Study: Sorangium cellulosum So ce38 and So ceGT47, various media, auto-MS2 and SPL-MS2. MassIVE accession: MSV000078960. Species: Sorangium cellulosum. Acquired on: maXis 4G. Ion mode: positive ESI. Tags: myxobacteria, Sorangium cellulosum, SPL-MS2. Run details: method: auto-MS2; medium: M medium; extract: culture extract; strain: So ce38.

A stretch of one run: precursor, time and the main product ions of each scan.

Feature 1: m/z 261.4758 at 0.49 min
strong (>30%): 157.1343 231.0290 239.1062 243.0644 244.0663
medium (5-30%): 174.0197 213.0179 232.0312 240.1097 241.0511 245.0585 259.0710

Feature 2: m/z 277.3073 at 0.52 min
strong (>30%): 239.1058 261.0779

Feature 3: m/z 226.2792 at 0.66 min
strong (>30%): 209.1283
medium (5-30%): 154.0745 181.1329 210.1331
weak (<5%): 182.1358

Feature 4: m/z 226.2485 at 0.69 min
strong (>30%): 209.1286
medium (5-30%): 154.0747 181.1333 210.1306
weak (<5%): 182.1370

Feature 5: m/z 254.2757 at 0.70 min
strong (>30%): 194.1289 195.1132
medium (5-30%): 167.1182 196.1158 220.1077
weak (<5%): 166.1346 237.1343

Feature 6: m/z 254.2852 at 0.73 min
strong (>30%): 194.1290 195.1131
medium (5-30%): 167.1181 196.1163 220.1085 237.1350
weak (<5%): 166.1340 168.1210

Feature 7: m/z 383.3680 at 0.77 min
strong (>30%): 181.0977 209.0919 255.1449 366.1766
medium (5-30%): 158.0924 175.1196 182.0985 199.1069 210.0945 252.0978 254.1605 295.1743 320.1706 323.1667 341.1776 367.1821

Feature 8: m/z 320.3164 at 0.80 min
strong (>30%): 233.1279 254.1610 261.1230
medium (5-30%): 216.1016 234.1290 255.1638 262.1253
weak (<5%): 228.1703 303.1469

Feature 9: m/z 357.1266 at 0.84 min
strong (>30%): 183.1129
medium (5-30%): 147.1134 181.0955 184.1161 211.1088 213.1235 240.1323 246.1810 254.1618 256.1654
weak (<5%): 210.1173 258.1452

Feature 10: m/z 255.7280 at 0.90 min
strong (>30%): 169.1344 197.1288
medium (5-30%): 198.1324 239.1507
weak (<5%): 195.1138

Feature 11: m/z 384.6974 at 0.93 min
strong (>30%): 158.0914 175.1189 183.1127 209.0915 211.1076 240.1457 251.1142 257.1608 268.1403 286.1503 343.1966 368.1921
medium (5-30%): 184.1153 225.1230 239.1491 242.1418 269.1442 323.1717 324.1534 326.1713 344.2003 369.1958

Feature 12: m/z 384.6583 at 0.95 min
strong (>30%): 158.0924 175.1193 183.1130 209.0923 240.1469 251.1134 257.1610 268.1400 286.1506 324.1551
medium (5-30%): 211.1062 223.1170 255.1451 269.1437 308.1736 326.1676

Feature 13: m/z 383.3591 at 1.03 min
strong (>30%): 209.0921 240.1460 251.1128 255.1441 268.1403 286.1497
medium (5-30%): 223.1156 226.1165 241.1479 324.1600 349.1530

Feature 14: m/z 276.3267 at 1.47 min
strong (>30%): 175.0870 231.1495 259.1441
medium (5-30%): 186.1276 203.0818 204.0897 232.1526 242.1859 260.1464
weak (<5%): 176.0902 214.1235 243.1891

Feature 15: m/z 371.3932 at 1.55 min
strong (>30%): 197.1290
medium (5-30%): 147.1139 198.1331 213.1270 260.1977 270.1822
weak (<5%): 225.1217 242.1867 258.1434

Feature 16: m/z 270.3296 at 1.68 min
strong (>30%): 183.1496 211.1446
medium (5-30%): 166.1235 212.1467 253.1658
weak (<5%): 184.1524 225.1693

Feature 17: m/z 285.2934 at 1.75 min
strong (>30%): 212.1185 257.1393
medium (5-30%): 166.0610 187.0870 194.0806 195.0927 213.1218 224.1185 240.1127 258.1416 267.1244 268.1079 269.1103 270.1918 271.1949
weak (<5%): 239.1286

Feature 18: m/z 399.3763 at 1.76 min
strong (>30%): 175.1196 197.1287
medium (5-30%): 158.0923 185.1037 198.1337 223.1564 225.1228 269.1250 271.1761 311.2062 339.2018 340.1835 357.2105 382.2062
weak (<5%): 242.1499 246.1807 253.1663 298.1902 381.2245 383.2184

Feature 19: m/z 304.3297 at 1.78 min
strong (>30%): 217.1338 245.1289
medium (5-30%): 200.1076 218.1365 246.1312 287.1500
weak (<5%): 172.1117 175.0871 244.1453

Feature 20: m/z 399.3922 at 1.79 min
strong (>30%): 175.1184 197.1286 271.1763
medium (5-30%): 158.0928 159.0984 169.1326 176.1208 198.1307 217.1365 225.1242 226.1261 228.1689 229.1525 245.1305 304.1762 311.2067 340.1865 357.2127 381.2209 382.2075 383.2119

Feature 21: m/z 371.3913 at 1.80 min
strong (>30%): 197.1282
medium (5-30%): 147.1133 198.1319 213.1245 225.1216 242.1854 260.1973 261.2011 270.1815

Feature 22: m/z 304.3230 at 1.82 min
strong (>30%): 217.1338 245.1287
medium (5-30%): 175.0874 200.1073 218.1356 246.1315 287.1492
weak (<5%): 244.1434

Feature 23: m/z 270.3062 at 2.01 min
strong (>30%): 183.1494 211.1442
medium (5-30%): 212.1485 253.1660
weak (<5%): 250.1376

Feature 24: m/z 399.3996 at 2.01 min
strong (>30%): 175.1198 197.1292 271.1761 357.2113
medium (5-30%): 158.0919 185.1029 198.1305 225.1243 228.1695 253.1642 269.1226 311.2056 339.1978 340.1854 364.1976 382.2083 383.2123

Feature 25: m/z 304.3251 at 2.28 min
strong (>30%): 217.1342 245.1284
medium (5-30%): 172.1111 175.0874 200.1063 216.1490 244.1427 246.1313 270.1192 287.1494
weak (<5%): 203.0834

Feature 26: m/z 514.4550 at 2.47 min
strong (>30%): 255.1454
medium (5-30%): 167.0809 215.0862 230.1505 256.1477 272.1713
weak (<5%): 158.0941 175.1195 185.1055 212.1407 213.1221 245.1100 273.1750 315.1654 403.2103 472.2219 511.2779

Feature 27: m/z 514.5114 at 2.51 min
strong (>30%): 255.1452
medium (5-30%): 158.0937 175.1202 212.1382 215.0832 230.1500 256.1479 272.1719 472.2212
weak (<5%): 167.0821 237.1349 243.0796 386.1849 468.2368

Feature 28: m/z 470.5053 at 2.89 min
strong (>30%): 183.1123 197.1282 246.1796 258.1815 260.1966
medium (5-30%): 175.1212 211.1116 242.1869 244.1307 244.1663 247.1849 261.1999 270.1242 281.1470 296.1994 324.1910 427.2198 461.2280 468.2811

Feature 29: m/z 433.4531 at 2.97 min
strong (>30%): 286.1514
medium (5-30%): 166.0866 209.0923 240.1463 251.1142 268.1401 269.1248 287.1537 305.1606 374.1703
weak (<5%): 223.1190 226.1183 227.1025 252.0965 263.1398

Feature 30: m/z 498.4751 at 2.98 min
strong (>30%): 175.1191 197.1286 257.1609 496.2862
medium (5-30%): 158.0921 198.1322 225.1231 232.1649 239.1505 255.1448 258.1631 271.1758 274.1878 296.1967 324.1908 456.2812 480.2918
weak (<5%): 176.1213 213.1250
